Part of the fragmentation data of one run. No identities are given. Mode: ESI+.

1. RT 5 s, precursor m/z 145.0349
78.9970|17; 84.9596|223; 97.0075|95; 102.9702|20; 104.0084|45; 120.0232|15; 121.9658|133; 122.0190|1000; 126.9552|14; 128.0190|12

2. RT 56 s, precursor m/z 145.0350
78.9972|20; 84.9596|207; 97.0073|88; 102.9706|16; 103.9554|14; 104.0084|23; 118.0648|172; 121.9658|96; 122.0190|1000; 126.9558|11

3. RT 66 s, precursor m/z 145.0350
56.9651|14; 62.9293|17; 71.9521|14; 78.9971|13; 84.9596|182; 85.9632|14; 97.0076|86; 102.9702|40; 103.9552|16; 104.0084|34; 118.0648|14; 120.0235|14; 120.9797|11; 121.9660|92; 122.0190|1000; 123.0227|14; 145.0349|16

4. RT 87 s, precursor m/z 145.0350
62.9293|15; 84.9596|167; 97.0075|60; 102.9702|34; 104.0080|17; 117.0698|11; 121.9659|77; 122.0190|1000; 145.0347|18

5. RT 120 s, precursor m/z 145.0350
62.9296|34; 78.9973|28; 84.9596|159; 97.0076|74; 102.9707|26; 104.0087|31; 120.0238|13; 121.9659|126; 122.0190|1000; 145.0352|27

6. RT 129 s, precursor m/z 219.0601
52.9585|48; 62.9821|197; 105.8976|53; 133.0237|107; 149.0189|76; 160.0769|63; 219.0607|1000

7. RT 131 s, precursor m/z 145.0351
62.9294|15; 78.9972|29; 84.9596|130; 97.0074|82; 102.9701|13; 103.9555|29; 104.0086|37; 121.9660|160; 122.0190|1000; 145.0352|12

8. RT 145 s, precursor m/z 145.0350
62.9293|27; 78.9970|23; 84.9597|109; 97.0074|80; 102.9704|11; 103.9555|15; 104.0085|39; 120.0238|12; 121.9658|166; 122.0190|1000; 123.0223|24; 128.0491|33; 145.0348|12

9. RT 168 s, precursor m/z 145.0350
60.9868|11; 62.9293|29; 78.9970|26; 84.9597|100; 97.0073|84; 102.9699|10; 103.9554|24; 104.0083|32; 117.0694|13; 121.9658|206; 122.0189|1000

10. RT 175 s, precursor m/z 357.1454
52.8925|26; 72.0808|28; 227.0811|114; 290.9946|27; 303.2796|32; 339.1328|36; 357.1452|1000

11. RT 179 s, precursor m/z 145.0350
62.9296|31; 78.9974|27; 84.9597|114; 97.0074|85; 99.0031|10; 103.9558|30; 104.0087|35; 105.0701|10; 118.0649|40; 121.9659|197; 122.0190|1000; 145.0353|12

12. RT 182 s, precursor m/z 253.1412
206.1542|257; 207.1573|82; 234.1491|145; 253.1406|1000

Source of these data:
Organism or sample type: Rattus norvegicus
Acquired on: Q Exactive
Method: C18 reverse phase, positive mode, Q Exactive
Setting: site NY
Extract: 50% MeOH
Material: cecum
Dataset: CMI - SEED - Cecum Metabolomics
Tags: rat, cecum, SEED, CMI
MassIVE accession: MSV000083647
